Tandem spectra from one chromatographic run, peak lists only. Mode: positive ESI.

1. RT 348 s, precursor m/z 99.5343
strong (>30%): 55.9347 56.9648 97.0079
medium (5-30%): 62.9903 74.9759 86.9940 88.0243 92.9851
weak (<5%): 44.9798 53.0379 57.9343 58.0635 58.9603 59.9313 68.9824 71.9512 74.0138 77.9885 78.9964 79.0171 86.0035 89.0387 90.0012 90.9461 93.0154 94.9723 95.9509

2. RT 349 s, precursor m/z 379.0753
strong (>30%): 56.9650 84.9599 138.9904 194.9472 331.2152 337.2048
medium (5-30%): 55.0552 57.0704 81.0694 87.0428 91.0541 93.0708 95.0862 98.9760 120.9810 121.1004 131.0876 134.9966 153.0052 157.1012 159.1188 162.0395 185.1167 191.0212 204.9323 222.9448 232.9282 243.0873 250.9402 251.9381 253.8968 261.0800 268.9193 278.9444 285.9995 296.8652

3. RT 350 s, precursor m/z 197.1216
strong (>30%): 79.0546 91.0541 97.0078 105.0699 174.9852
medium (5-30%): 53.0387 55.0542 55.9346 56.9651 65.0380 67.0543 74.9312 76.9271 77.0385 81.0702 92.0581 93.0703 95.0489 103.0540 105.0454 107.0496 107.0859 108.9580 115.0550 117.0703 118.0783 119.0860 125.0029 125.9612 126.9684 131.0493 133.1013 136.9538 146.9632 156.9770 194.9905

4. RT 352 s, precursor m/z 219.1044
strong (>30%): 56.9648 84.9596 91.0537 105.0698 138.9921
medium (5-30%): 55.0541 55.9345 67.0550 79.0541 81.0694 93.0700 95.0855 97.0071 97.9904 98.9741 103.0550 107.0497 107.0856 108.9573 115.0547 116.9852 117.0699 119.0866 120.0312 120.9798 128.0614 129.0690 131.0863 133.1016 138.0340 152.0227 153.0074 159.9784 174.9850 193.0133 194.9470

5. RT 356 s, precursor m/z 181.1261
strong (>30%): 56.9649 91.0541 108.9584 115.0540 126.9688
medium (5-30%): 53.0389 55.0178 55.0546 55.9346 56.9425 57.0700 65.0382 67.0540 71.9513 72.9369 74.9755 77.0385 79.0544 81.0693 83.0488 90.9477 92.0576 93.0707 95.0488 97.0079 105.0434 105.0697 106.9631 110.9971 116.0582 117.0698 119.0482 131.9734 138.9916 150.9740 174.9845

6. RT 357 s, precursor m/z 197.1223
strong (>30%): 56.9650 79.0538 91.0541 97.0078 105.0698 174.9849
medium (5-30%): 53.0390 55.0541 55.9343 65.0386 67.0543 74.9305 74.9759 76.9273 77.0384 81.0701 84.9594 93.0703 95.0495 103.0538 105.0445 106.0740 107.0858 108.9585 115.0548 117.0695 119.0841 125.0026 125.9611 126.9688 131.0852 131.9761 133.1011 136.9535 138.9911 156.9740

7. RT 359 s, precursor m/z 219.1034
strong (>30%): 56.9652 81.0696 84.9597 91.0545 105.0702 138.9917
medium (5-30%): 55.0546 67.0544 69.0696 74.9305 79.0551 92.9854 93.0687 95.0854 97.9905 103.0536 107.0859 110.9971 115.0536 116.0622 117.0699 119.0851 120.0311 120.9802 125.9815 129.0701 131.0849 133.1030 134.0125 148.9425 152.0234 153.0065 165.0071 166.9539 170.9729 190.9548

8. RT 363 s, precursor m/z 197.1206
strong (>30%): 79.0541 91.0542 97.0076 105.0697 174.9853
medium (5-30%): 53.0390 55.0544 55.9344 56.9648 65.0390 67.0541 74.9311 74.9755 76.9282 77.0386 81.0699 90.9468 92.0574 93.0700 95.0489 103.0540 105.0436 107.0481 107.0851 108.9583 109.0656 115.0539 117.0694 118.0773 119.0855 125.0026 125.9615 126.9685 131.0873 133.1009 138.9918

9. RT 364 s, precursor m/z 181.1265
strong (>30%): 56.9650 91.0542 108.9581 115.0542 126.9690
medium (5-30%): 53.0386 55.0546 56.9424 62.9286 64.9263 65.0388 67.0541 74.9753 77.0381 79.0539 81.0330 83.0489 84.9598 90.9478 92.0595 92.9851 93.0688 95.0495 97.0074 97.0643 103.0539 105.0699 110.9962 117.0699 125.9832 131.9740 133.1011 136.9532 138.9914 174.9852 176.9816

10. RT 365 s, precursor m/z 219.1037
strong (>30%): 56.9649 84.9596 91.0537 105.0698 119.0856 138.9914 152.0234
medium (5-30%): 53.0390 55.0541 67.0536 69.0697 74.9311 76.9283 79.0547 81.0695 93.0700 95.0848 97.9918 98.9756 103.0538 110.9964 115.0548 116.0019 117.0714 120.0309 128.0609 129.0698 131.0860 134.0121 136.0451 148.9320 152.9662 153.0073 155.9801 162.0076 194.9411

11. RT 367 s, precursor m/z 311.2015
strong (>30%): 59.0493 84.9601 98.0968 138.9912
medium (5-30%): 55.0549 56.0502 56.9650 69.0702 70.0653 72.0443 79.0544 91.0547 92.0503 93.0703 98.9746 99.1001 105.0698 107.0849 114.0921 116.1076 120.0433 120.9803 133.1028 152.0218 153.0067 156.1382 163.0423 174.1491 194.9510 210.9218 232.9587 250.9508 258.9363 260.9548 276.9475 278.9427

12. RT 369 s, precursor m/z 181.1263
strong (>30%): 56.9649 91.0540 108.9582 115.0545 126.9685 174.9843
medium (5-30%): 53.0387 55.0543 56.9427 65.0395 67.0545 71.9519 74.9745 79.0537 81.0696 83.0494 84.9597 90.9478 92.0596 95.0491 97.0068 97.0645 105.0436 105.0701 106.9627 107.0873 110.9965 116.0593 117.0692 119.0851 125.9610 131.9736 136.9527 138.9911 155.9815 176.9801

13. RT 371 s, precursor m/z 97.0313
strong (>30%): 55.9344 56.9650
medium (5-30%): 53.0385 57.9345 60.9954 62.9896 65.9265 71.9511 72.9377 74.9740 78.0071 78.0322 81.9367 82.0505 90.9471 92.9837 95.0185
weak (<5%): 45.0350 53.0017 55.0540 60.0003 67.9342 69.0334 71.9276 74.9391 77.0096 79.9989 88.9512 93.9566

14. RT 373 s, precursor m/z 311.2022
strong (>30%): 59.0490 84.9595 98.0959 138.9915 156.1391 276.9477
medium (5-30%): 56.9649 58.0651 70.0646 81.0696 91.0540 95.0862 97.9908 98.9763 99.0994 114.0921 116.1069 119.0852 120.0453 120.9815 152.0228 153.0064 157.1458 174.1476 192.9105 194.9498 210.9216 232.9575 236.8882 248.9524 250.9464 258.9345 260.9319 260.9500 264.9248 278.9418

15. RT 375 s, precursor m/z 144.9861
strong (>30%): 56.9650 62.9290 64.9272 97.0077 98.9504
medium (5-30%): 56.0497 70.0652 71.9519 84.9595 99.0033 99.0915 100.9483 121.9665 125.9835 138.9924
weak (<5%): 55.0543 58.0651 74.9754 80.9406 84.0686 88.0753 89.9631 91.0545 92.9859 107.9730 108.9585 110.9965 120.9809 122.0193 123.9646

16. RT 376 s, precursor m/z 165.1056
strong (>30%): 56.9649 71.9519 84.9598 120.9808 125.9839 138.9917
medium (5-30%): 89.9632 92.9865 97.0070 102.9706 107.9734 110.9972 116.9664
weak (<5%): 53.0385 62.9295 65.0393 67.0543 74.9758 79.0543 89.0380 91.0546 157.0027 162.0070

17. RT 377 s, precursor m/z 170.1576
strong (>30%): 56.9650 97.0080
medium (5-30%): 55.0544 69.0699 71.9521 78.9970 84.9603 90.9034 91.0546 115.0541 125.9843 136.0458 138.9916 144.9352
weak (<5%): 53.0388 60.9578 65.0392 79.0543 88.9528 92.9863 99.0027 102.9706 105.0700 108.9588 110.9969 111.0246 116.9667 120.0238 120.9804 122.0186 125.0025 125.9609 126.9250 126.9682 136.9548 152.0247

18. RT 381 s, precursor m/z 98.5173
strong (>30%): 55.9347 56.9651
medium (5-30%): 56.9359 57.9367 62.9896 72.9372 74.9770 77.9904 86.9940 90.9477 92.9873 93.9558 96.0000 97.0099
weak (<5%): 45.9830 52.0194 53.0036 58.9537 59.9306 63.0216 71.9285 79.0186 81.9373 86.9620

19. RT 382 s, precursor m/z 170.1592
strong (>30%): 97.0079
medium (5-30%): 55.0545 56.9649 69.0702 71.9519 84.9598 90.9032 91.0536 115.0545 120.0236 136.0468 138.9915 144.9352
weak (<5%): 60.0444 60.9576 67.0545 78.9972 79.0548 88.9521 99.0030 107.9735 108.9147 108.9593 110.9971 120.9800 122.0207 123.0147 125.0023 125.9620 125.9849 126.9260 126.9700 138.0437 141.9693 142.9847

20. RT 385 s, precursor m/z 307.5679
strong (>30%): 89.0388 135.0448 138.9910 163.0395
medium (5-30%): 56.9650 57.0699 59.0496 67.0550 77.0378 81.0694 84.9600 91.0538 93.0703 95.0851 98.9741 105.0701 107.0498 107.0854 117.0323 119.0843 120.9809 124.9927 136.0475 145.0276 164.0422 175.0300 193.0177 207.0206 211.0271 221.0308 232.9588 237.0098 255.0216 258.9361 273.0274 276.9461

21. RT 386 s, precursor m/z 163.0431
strong (>30%): 56.9650 89.0387
medium (5-30%): 53.0383 63.0233 79.0545 84.9602 90.0419 91.0544 97.0074 110.9967 116.9673 125.9840 138.9920
weak (<5%): 51.0228 55.0544 62.9290 65.0392 71.9525 76.9277 77.0376 90.9493 92.9846 95.0497 98.9508 103.0537 105.0458 105.0699 107.9728 114.9723 115.0543 120.9825 126.9694 134.0609 134.9773 138.0352 140.0295

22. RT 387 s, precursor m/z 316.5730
strong (>30%): 89.0386 135.0444 163.0392 255.0178 273.0284
medium (5-30%): 56.9650 79.0542 102.0915 107.0493 117.0336 124.9916 138.9911 143.0029 145.0286 161.0128 164.0429 179.0225 185.0131 203.0223 211.0277 237.0068
weak (<5%): 84.0804 84.9599 123.1164 136.0481 145.0497 153.0076 167.0018 187.0292 189.0060 193.0166 207.0181 218.9967 227.0240 229.0392 274.0309

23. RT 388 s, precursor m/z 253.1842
strong (>30%): 55.0546 56.9648 79.0547 81.0699 84.9604 91.0542 93.0691 95.0856 97.9918 105.0702 107.0855 119.0854 131.0856 133.1001 134.0128 138.9912 147.1182 152.0233 194.9481
medium (5-30%): 59.0495 67.0548 69.0707 71.0489 82.0740 85.0650 97.0651 109.1012 116.0022 117.0705 120.9810 121.1007 123.0817 129.0698 135.1165 145.1009 234.9516

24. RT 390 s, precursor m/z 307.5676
strong (>30%): 55.0541 56.9648 84.9599 89.0387 91.0545 93.0691 95.0496 102.9704 105.0695 107.0847 117.0334 120.9797 135.0443 138.9920 163.0396 179.0214 237.0081 255.0133 258.9350 276.9460
medium (5-30%): 59.0500 60.0451 69.0705 79.0548 107.0477 109.0656 129.0696 133.1029 153.0068 165.0078 175.0280 194.9485 222.9409 236.8872 242.9415 260.9521

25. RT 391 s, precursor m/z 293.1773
strong (>30%): 55.0545 56.9652 67.0540 79.0542 81.0706 84.9595 88.0214 89.0392 91.0546 93.0690 95.0859 99.0443 105.0692 119.0856 120.9803 131.0854 133.1013 135.0439 138.9907 152.0239 153.0084 158.9273 163.0413 194.9504
medium (5-30%): 57.0697 58.0661 97.9916 107.0859 123.1170 145.0991 151.9804 162.0417 175.1125 176.9364 234.9542 270.9551

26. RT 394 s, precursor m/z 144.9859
strong (>30%): 56.9648 62.9291 64.9272 97.0077 98.9498
medium (5-30%): 56.0496 65.0386 70.0651 71.9517 84.9598 91.0543 99.0034 99.0918 100.9481 107.9729 117.0573 121.9662 125.9835 138.9911
weak (<5%): 45.0339 55.0544 58.0655 74.9753 78.9961 80.9397 84.0677 88.0754 89.0391 90.0464 92.9861 110.9955 117.0133 118.0646 120.9812 123.9641

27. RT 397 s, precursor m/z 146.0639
strong (>30%): 56.9649 62.9291 64.9272 91.0541 97.0079
medium (5-30%): 56.0495 65.0387 70.0653 71.9521 98.9505 99.0036 99.0917 100.9487 117.0578 121.9661 125.9837 138.9918
weak (<5%): 58.0649 74.9751 84.0678 84.9600 88.0751 89.0385 90.0462 92.0564 92.9854 107.9724 110.9968 117.0143 118.0632 120.9808 123.9647

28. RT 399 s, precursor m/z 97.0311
strong (>30%): 55.9348 56.9648
medium (5-30%): 62.9903 64.9271 65.9261 67.9245 72.9379 74.9745 79.0099 90.9501 92.9863 95.0188
weak (<5%): 53.9381 55.9804 56.9349 57.9361 60.9960 63.9911 66.0471 71.9541 75.0425 77.0086 78.0101 79.0059 81.9373 83.0143 86.0018 87.9285 92.0439 93.0259

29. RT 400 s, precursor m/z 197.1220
strong (>30%): 56.9651 79.0541 91.0541 97.0075 105.0696 174.9852
medium (5-30%): 45.0340 53.0388 55.0180 55.0546 55.9343 65.0386 67.0543 69.0691 74.9306 76.9280 78.9981 81.0691 93.0700 95.0506 105.0460 107.0496 107.0859 108.9581 110.9965 115.0545 125.0030 125.9617 126.9685 138.9920 145.0168 146.9733 151.0280 152.0243 153.0059 163.0298

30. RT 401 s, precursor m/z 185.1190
strong (>30%): 56.9649 84.9594 108.9579 126.9684 138.9908
medium (5-30%): 53.0381 55.9343 56.9422 65.0392 71.9517 79.0539 81.0696 90.9476 91.0544 92.9867 97.9908 102.9696 105.0701 120.9804 125.9835 134.0114 136.9527 152.0233
weak (<5%): 67.0549 97.9686 98.9845 107.9729 110.9964 115.0544 116.0021 125.9610 131.9742 142.9621 148.9614 153.0075 155.9809

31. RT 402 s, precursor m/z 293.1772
strong (>30%): 55.0545 56.9648 79.0548 81.0707 84.9606 88.0222 89.0384 91.0540 95.0854 105.0695 107.0490 117.0335 119.0844 135.0433 138.9921 152.0231 162.0411 163.0399 194.9475
medium (5-30%): 58.9608 67.0544 69.0341 81.0330 93.0705 97.9909 98.9752 99.0440 102.9706 117.9988 120.9817 133.1013 134.0127 145.0282 151.9792 165.0064 215.0208

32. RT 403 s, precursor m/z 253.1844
strong (>30%): 55.0540 56.9648 67.0545 69.0704 79.0542 81.0701 84.9595 91.0541 93.0695 95.0855 97.9912 105.0699 107.0857 119.0854 121.1006 131.0857 133.1013 138.9920 152.0228
medium (5-30%): 45.0331 53.0384 57.0701 58.9612 59.0493 74.9307 103.0544 109.0653 109.1025 116.0016 117.0695 129.0698 134.0128 135.1174 145.1001 147.1171 194.9498

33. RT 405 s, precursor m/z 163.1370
strong (>30%): 56.9650 89.0387 97.0077
medium (5-30%): 45.0335 53.0382 63.0229 65.0384 67.0541 69.0700 71.9517 74.9746 76.9281 77.0383 79.0544 84.9596 89.9619 91.0547 92.9859 95.0192 95.0489 97.9915 105.0452 105.0705 106.0663 107.9732 108.9584 110.9971 115.0553 116.0017 116.9666 120.9816 125.9822 126.9684 138.9915 152.0227 153.0059

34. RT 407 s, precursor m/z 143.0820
strong (>30%): 56.9650 62.9291 97.0075 98.9501
medium (5-30%): 71.9519 84.9601 99.0034 107.9733 108.9578 120.9807 121.9667 125.9835 126.9693 138.9918
weak (<5%): 55.9339 74.9755 89.9615 90.9468 91.0540 92.9873 110.9967 112.9852 117.0132 134.0126

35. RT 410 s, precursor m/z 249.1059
strong (>30%): 55.0542 56.9649 67.0544 79.0540 91.0543 98.9752 105.0695 119.0857 131.0845 138.9915 145.1015 153.0077
medium (5-30%): 55.0181 57.0698 69.0707 71.0493 77.0391 81.0692 84.9591 93.0696 95.0853 97.9916 103.0539 107.0854 109.0649 109.1016 117.0705 121.1021 123.0797 133.1006 134.0126 134.9965 143.0850 152.0229 196.9312 203.9379

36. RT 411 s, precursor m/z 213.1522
strong (>30%): 55.0548 56.9652 74.9310 84.9594 90.9032 138.9913 144.9356
medium (5-30%): 45.0339 53.0388 58.9608 67.0549 69.0697 71.9531 77.0394 79.0536 81.0694 91.0546 92.9856 97.9901 102.9701 105.0705 107.0863 108.9135 108.9590 115.0543 120.9817 125.9838 128.9618 130.9329 134.0127 146.9329 146.9729 152.0230 153.0081 166.9541 167.9515

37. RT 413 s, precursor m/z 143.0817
strong (>30%): 56.9648 62.9291 97.0078
medium (5-30%): 71.9518 84.9602 98.9504 99.0031 108.9593 110.9969 120.9810 121.9664 125.9837 126.9695 138.9914
weak (<5%): 53.0390 55.9340 56.9422 58.0654 70.0651 74.9750 89.9622 91.0537 92.9853 102.9700 107.9741 117.0135

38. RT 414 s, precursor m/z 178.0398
strong (>30%): 56.9649 88.0215 91.0541
medium (5-30%): 53.0386 56.0497 72.9979 74.9312 76.9276 79.0546 90.0159 97.0074 105.0701 115.0542 138.9919 152.0228 174.9850
weak (<5%): 51.0237 55.0547 62.9294 65.0392 67.0544 71.9515 84.9597 89.0378 92.0582 97.9910 108.9593 110.9960 116.0605 117.0573 117.0691 130.9586 134.0127 138.0347 138.9640 153.0075

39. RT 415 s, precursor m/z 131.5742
strong (>30%): 97.0075
medium (5-30%): 56.0496 56.9652 62.9290 70.0649
weak (<5%): 45.0340 64.9280 74.9304 78.9977 85.0760 90.9037 98.9503 99.0031 108.9589 110.9971

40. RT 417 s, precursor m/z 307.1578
strong (>30%): 56.9651 57.0702 81.0700 84.9593 138.9915
medium (5-30%): 55.0536 67.0546 69.0707 79.0538 91.0547 93.0701 95.0853 97.0295 99.0443 105.0691 107.0499 107.0853 109.1028 117.0338 117.0715 119.0847 120.9810 129.0686 131.0860 133.1013 135.1167 145.0988 147.1190 149.0119 163.0392 167.0221 176.9396 185.1353 215.0241 258.9382 286.9302

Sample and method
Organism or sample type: Psiadia lucida
Study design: Dereplication of metabolites from the Madagascar endemic plant Psiadia lucida using LC-MS/MS and molecular networking. Extracts made with different solvents (hexane, methanol) were analysed, with MS/MS at different collision energies.
Preparation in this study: Plant extracts in hexane or methanol; LC-MS/MS with collision energies of 20 and 40 eV; different injection volumes.
Extract: hexane extract
Dataset: LC-MS/MS analysis of Psiadia lucida from Madagascar
Accession: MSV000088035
